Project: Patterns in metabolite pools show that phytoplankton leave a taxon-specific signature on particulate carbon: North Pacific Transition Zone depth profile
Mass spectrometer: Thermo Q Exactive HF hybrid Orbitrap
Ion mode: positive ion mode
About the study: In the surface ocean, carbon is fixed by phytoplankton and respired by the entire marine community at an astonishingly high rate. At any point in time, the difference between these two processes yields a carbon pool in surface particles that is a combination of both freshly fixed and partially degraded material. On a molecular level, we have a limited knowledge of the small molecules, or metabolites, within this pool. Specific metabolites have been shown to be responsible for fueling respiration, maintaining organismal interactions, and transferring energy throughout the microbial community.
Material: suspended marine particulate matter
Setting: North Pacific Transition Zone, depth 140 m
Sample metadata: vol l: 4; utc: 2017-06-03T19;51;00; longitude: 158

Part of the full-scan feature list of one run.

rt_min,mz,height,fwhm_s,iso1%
18.96,154.005,3.9e4,32,-
18.97,126.035,7.4e4,182,-
18.97,139.028,5.3e4,25,-
18.97,74.033,4.4e4,55,-
18.97,456.884,4.3e4,25,-
18.97,603.894,4.2e4,20,-
18.97,185.031,3.7e4,19,-
18.97,710.880,3.5e4,16,-
18.97,213.094,3.4e4,7,-
18.97,140.997,3.2e4,16,-
18.99,455.961,3.9e4,47,-
19.00,115.060,6.6e4,9,-
19.00,185.033,3.9e4,7,-
19.02,74.531,5.7e4,51,-
19.02,141.014,3.6e4,33,-
19.02,206.077,3.5e4,55,-
19.05,604.895,3.3e4,4,-
19.06,370.991,5.4e4,87,-
19.06,185.095,4.1e4,129,-
19.09,277.199,3.9e4,54,-
19.12,151.098,4.0e4,65,-
19.12,605.892,3.8e4,32,-
19.12,273.996,3.4e4,14,-
19.12,211.097,3.3e4,29,-
19.14,234.918,8.9e4,191,-
19.14,138.103,3.6e4,34,-
19.14,201.021,3.3e4,9,-
19.14,168.113,3.2e4,5,-
19.15,157.979,4.0e4,113,-
19.15,142.098,3.8e4,5,-
19.17,397.971,1.2e5,97,-
19.17,249.185,4.8e4,18,-
19.17,126.078,3.5e4,14,-
19.17,129.077,3.4e4,67,-
19.18,603.894,3.3e4,17,-
19.18,313.176,3.3e4,43,-
19.20,227.527,4.5e4,19,-
19.21,322.847,5.5e4,66,-
19.21,251.985,3.5e4,10,-
19.23,192.889,5.3e4,106,-
19.23,124.076,3.6e4,67,-
19.23,85.085,3.3e4,14,-
19.24,105.954,1.2e5,118,-
19.24,356.938,4.3e4,14,-
19.24,604.895,3.9e4,6,-
19.24,156.038,3.5e4,30,-
19.26,202.997,2.0e5,4,-
19.26,126.103,1.2e5,26,-
19.26,284.004,1.2e5,5,-
19.26,130.098,6.6e4,8,-
19.26,154.990,6.1e4,6,-
19.26,154.098,5.1e4,35,-
19.26,354.939,4.8e4,27,-
19.26,142.098,4.3e4,25,-
19.26,156.991,3.6e4,10,-
19.26,76.076,3.5e4,29,-
19.27,142.086,3.5e4,23,-
19.32,167.050,7.1e4,38,-
19.32,73.077,4.0e4,11,-
19.35,142.002,9.2e4,301,-
19.35,230.140,4.2e4,86,-
19.35,155.107,3.6e4,60,-
19.36,132.965,2.1e5,202,-
19.38,279.001,8.9e4,213,-
19.41,104.107,3.6e4,8,-
19.42,115.060,7.7e4,8,-
19.42,324.846,6.2e4,161,-
19.42,344.929,4.9e4,13,-
19.42,817.822,3.5e4,43,-
19.42,732.854,3.4e4,35,-
19.44,257.933,1.8e5,14,-
19.44,164.178,4.5e4,10,-
19.44,154.044,3.3e4,31,-
19.45,119.084,3.6e4,171,-
19.45,365.207,3.5e4,90,-
19.47,499.951,6.7e4,82,-
19.47,223.021,3.3e4,5,-
19.48,115.060,6.5e4,11,-
19.48,327.001,4.2e4,107,-
19.48,247.167,3.9e4,124,-
19.50,201.044,5.0e4,99,-
19.50,76.076,3.5e4,6,-
19.50,98.060,3.4e4,64,-
19.50,152.071,3.4e4,9,-
19.51,225.038,4.5e4,33,-
19.51,123.007,4.2e4,17,-
19.53,142.048,6.5e4,126,-
19.53,157.979,3.8e4,46,-
19.53,201.001,3.4e4,31,-
19.53,101.985,3.3e4,24,-
19.55,501.914,1.1e5,201,-
19.55,605.892,3.6e4,22,-
19.55,123.964,3.5e4,29,-
19.56,227.530,5.0e4,106,-
19.56,399.969,4.2e4,81,-
19.56,266.223,3.9e4,53,-
19.57,528.353,3.9e4,50,-
19.59,139.028,4.7e4,9,-
19.59,496.917,3.5e4,37,-
19.59,168.113,3.3e4,30,-
19.61,480.940,4.2e4,38,-
19.61,168.050,4.1e4,41,-
19.62,242.020,1.3e5,366,-
19.62,194.887,5.1e4,85,-
19.62,733.852,4.5e4,29,-
19.62,160.097,4.2e4,28,-
19.62,140.997,3.7e4,26,-
19.64,501.949,4.0e4,36,-
19.64,711.880,3.6e4,46,-
19.64,206.077,3.5e4,22,-
19.64,74.072,3.2e4,31,-
19.65,219.899,7.7e4,148,-
19.65,227.526,4.0e4,6,-
19.67,83.018,4.4e4,68,-
19.68,627.911,4.8e4,19,-
19.70,115.060,8.4e4,18,-
19.70,350.017,7.1e4,34,-
19.70,185.032,3.8e4,23,-
19.71,154.005,3.9e4,14,-
19.73,104.107,3.3e4,6,-
19.74,74.531,5.3e4,37,-
19.74,225.037,4.1e4,11,-
19.74,273.996,3.6e4,7,-
19.74,282.973,3.4e4,18,-
19.76,109.101,4.6e4,53,-
19.77,398.967,1.2e5,261,-
19.77,151.098,3.6e4,107,-
19.79,278.211,3.8e4,132,-
19.79,456.884,3.7e4,25,-
19.80,123.112,5.0e4,22,-
19.80,189.062,3.8e4,61,-
19.80,141.014,3.6e4,59,-
19.80,164.177,3.6e4,23,-
19.82,115.059,8.8e4,10,-
19.82,318.112,8.0e4,199,-
19.82,139.028,5.2e4,21,-
19.82,167.154,3.7e4,39,-
19.82,167.107,3.4e4,20,-
19.83,105.954,1.2e5,139,-
19.83,504.913,4.1e4,39,-
19.83,165.102,3.5e4,31,-
19.85,126.076,4.1e4,8,-
19.85,137.071,4.1e4,32,-
19.88,455.961,4.5e4,65,-
19.88,528.353,4.4e4,25,-
19.88,185.095,4.1e4,14,-
19.88,142.098,3.9e4,16,-
19.88,458.971,3.3e4,12,-
19.89,60.056,2.3e5,100,-
19.89,113.060,3.7e4,67,-
19.91,442.869,8.5e4,162,-
19.91,270.279,3.8e4,42,-
19.91,198.996,3.6e4,21,-
19.91,412.947,3.4e4,8,-
19.91,104.107,3.2e4,10,-
19.94,135.102,4.7e4,97,-
19.94,195.121,4.7e4,97,-
19.94,154.044,3.3e4,16,-
19.95,731.853,4.5e4,12,-
19.95,112.076,4.4e4,34,-
19.95,223.096,3.7e4,54,-
19.95,130.098,3.4e4,7,-
19.97,195.088,3.8e4,141,-
20.00,193.063,1.1e5,247,-
20.00,75.100,5.8e4,69,-
20.00,111.039,4.9e4,41,-
20.00,165.030,3.4e4,8,-
20.00,72.045,3.2e4,21,-
20.01,168.077,3.8e4,21,-
20.03,142.064,3.5e4,9,-
20.03,119.069,3.4e4,66,-
20.03,181.122,3.2e4,9,-
20.04,498.951,1.1e5,214,-
20.04,132.138,1.0e5,369,-
20.04,115.060,7.3e4,5,-
20.06,543.941,8.7e4,212,-
20.06,456.959,4.0e4,106,-
20.06,88.051,3.5e4,24,-
20.07,351.018,3.4e4,14,-
20.10,232.119,4.0e4,71,-
20.12,167.050,5.9e4,15,-
20.12,187.999,3.6e4,118,-
20.12,104.107,3.4e4,14,-
20.13,139.050,3.7e4,13,-
20.13,123.112,3.3e4,9,-
20.15,142.064,4.1e4,10,-
20.16,711.881,3.3e4,35,-
20.18,330.965,4.2e4,4,-
20.19,98.060,4.2e4,22,-
20.19,98.995,3.3e4,14,-
20.21,120.982,4.2e4,47,-
20.21,207.124,3.9e4,40,-
20.21,161.014,3.6e4,16,-
20.21,97.001,3.4e4,43,-
20.22,104.071,2.2e5,6,-
20.22,130.098,3.4e4,13,-
20.24,223.021,3.2e4,9,-
20.25,817.822,3.7e4,55,73
20.27,181.051,8.1e4,74,-
20.27,185.032,3.7e4,7,-
